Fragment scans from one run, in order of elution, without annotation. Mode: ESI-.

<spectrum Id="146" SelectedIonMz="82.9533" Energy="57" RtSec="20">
<masses>82.9532 66.9583</masses>
<heights>100 13</heights>
</spectrum>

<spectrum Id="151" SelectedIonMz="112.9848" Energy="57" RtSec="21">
<masses>68.9948 112.9848</masses>
<heights>100 4</heights>
</spectrum>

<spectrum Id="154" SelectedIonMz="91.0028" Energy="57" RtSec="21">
<masses>50.9597 64.5810</masses>
<heights>100 95</heights>
</spectrum>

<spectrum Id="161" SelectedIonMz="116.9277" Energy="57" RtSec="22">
<masses>116.9277 99.9249 73.0283 83.3019 70.2320 112.6231</masses>
<heights>100 76 7 3 3 3</heights>
</spectrum>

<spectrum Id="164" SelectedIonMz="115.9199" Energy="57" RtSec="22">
<masses>115.9199 99.9250 65.0632</masses>
<heights>100 90 10</heights>
</spectrum>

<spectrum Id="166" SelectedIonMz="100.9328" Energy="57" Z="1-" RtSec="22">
<masses>100.9330 97.0696</masses>
<heights>100 57</heights>
</spectrum>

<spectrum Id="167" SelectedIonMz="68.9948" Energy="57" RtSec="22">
<masses>68.9948 51.1324 54.5796</masses>
<heights>100 6 5</heights>
</spectrum>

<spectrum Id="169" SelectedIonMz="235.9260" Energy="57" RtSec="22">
<masses>103.9195 102.9478 69.9406 71.6073 52.6974</masses>
<heights>100 85 66 63 53</heights>
</spectrum>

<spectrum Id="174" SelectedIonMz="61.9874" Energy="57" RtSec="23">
<masses>61.9874 51.0116</masses>
<heights>100 2</heights>
</spectrum>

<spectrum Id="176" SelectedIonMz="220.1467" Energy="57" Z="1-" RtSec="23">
<masses>220.1466 205.1222 148.0518 176.0882 70.9535</masses>
<heights>100 17 12 7 7</heights>
</spectrum>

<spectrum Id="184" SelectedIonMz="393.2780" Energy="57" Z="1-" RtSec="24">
<masses>174.5008 189.9191 50.8864 151.0937 75.5230 89.8727 87.8577</masses>
<heights>100 97 86 84 82 80 79</heights>
</spectrum>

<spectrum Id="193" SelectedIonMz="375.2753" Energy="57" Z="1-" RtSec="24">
<masses>310.0742 119.8461 137.8426 67.9891 77.1036</masses>
<heights>100 96 96 95 87</heights>
</spectrum>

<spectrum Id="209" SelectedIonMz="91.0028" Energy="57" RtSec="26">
<masses>71.8227 54.0058 62.1724 87.5027 50.7867</masses>
<heights>100 92 82 80 72</heights>
</spectrum>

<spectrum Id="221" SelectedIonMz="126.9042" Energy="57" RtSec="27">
<masses>79.9565 80.9643 126.9042 63.9615</masses>
<heights>100 50 36 5</heights>
</spectrum>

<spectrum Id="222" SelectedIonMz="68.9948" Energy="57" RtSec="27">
<masses>68.9947</masses>
<heights>100</heights>
</spectrum>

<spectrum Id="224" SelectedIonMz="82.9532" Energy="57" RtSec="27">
<masses>82.9533 66.9583</masses>
<heights>100 12</heights>
</spectrum>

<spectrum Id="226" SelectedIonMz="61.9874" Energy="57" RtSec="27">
<masses>61.9874</masses>
<heights>100</heights>
</spectrum>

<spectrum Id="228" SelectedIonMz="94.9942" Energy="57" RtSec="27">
<masses>94.9941 76.9690 79.9706 58.8290 81.7884 70.1127 92.3211 50.3231</masses>
<heights>100 13 10 8 8 8 8 8</heights>
</spectrum>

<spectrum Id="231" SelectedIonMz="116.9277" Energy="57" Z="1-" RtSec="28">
<masses>116.9277 99.9249 73.0284 94.1291</masses>
<heights>100 74 8 3</heights>
</spectrum>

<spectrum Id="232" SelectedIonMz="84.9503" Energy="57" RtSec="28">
<masses>84.9503 68.9553 52.9604 82.9668</masses>
<heights>100 12 1 1</heights>
</spectrum>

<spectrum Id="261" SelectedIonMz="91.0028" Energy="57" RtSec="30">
<masses>59.4220 82.2626</masses>
<heights>100 97</heights>
</spectrum>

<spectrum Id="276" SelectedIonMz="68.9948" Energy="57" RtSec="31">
<masses>68.9948 50.4277</masses>
<heights>100 3</heights>
</spectrum>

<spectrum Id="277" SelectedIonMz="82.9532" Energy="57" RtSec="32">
<masses>82.9532 66.9583 57.2460</masses>
<heights>100 12 1</heights>
</spectrum>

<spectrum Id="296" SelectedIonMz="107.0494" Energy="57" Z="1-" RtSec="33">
<masses>107.0494 68.4196</masses>
<heights>100 2</heights>
</spectrum>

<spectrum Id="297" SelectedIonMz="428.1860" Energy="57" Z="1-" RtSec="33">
<masses>428.1873 227.1402 200.0371 130.0872 183.1499</masses>
<heights>100 31 21 14 11</heights>
</spectrum>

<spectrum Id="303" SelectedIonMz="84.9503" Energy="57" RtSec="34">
<masses>84.9503 68.9554 80.0782</masses>
<heights>100 11 1</heights>
</spectrum>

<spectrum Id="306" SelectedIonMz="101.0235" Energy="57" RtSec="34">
<masses>57.0337 101.0235</masses>
<heights>100 10</heights>
</spectrum>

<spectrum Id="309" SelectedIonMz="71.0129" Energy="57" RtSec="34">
<masses>71.0129 57.6834 56.4182</masses>
<heights>100 4 4</heights>
</spectrum>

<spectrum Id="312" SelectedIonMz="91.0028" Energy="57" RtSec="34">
<masses>56.0758 51.9581 66.9850 64.0031 62.9618 57.9990</masses>
<heights>100 83 81 77 75 69</heights>
</spectrum>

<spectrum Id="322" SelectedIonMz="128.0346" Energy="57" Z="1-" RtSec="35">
<masses>128.0346 82.4535</masses>
<heights>100 5</heights>
</spectrum>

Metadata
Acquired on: Thermo Q Exactive HF hybrid Orbitrap
Preparation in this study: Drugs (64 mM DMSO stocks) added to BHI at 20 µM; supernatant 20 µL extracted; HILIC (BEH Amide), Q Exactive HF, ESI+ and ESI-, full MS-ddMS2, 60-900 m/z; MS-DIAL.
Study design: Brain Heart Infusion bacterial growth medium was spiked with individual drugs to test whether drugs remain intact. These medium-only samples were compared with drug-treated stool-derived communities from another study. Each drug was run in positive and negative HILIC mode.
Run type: pooled QC
This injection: chromatography: HILIC; ACQUITY UPLC BEH Amide (150 x 2.1mm,1.7um); material: Media; sample source: bacterial growth media
Study: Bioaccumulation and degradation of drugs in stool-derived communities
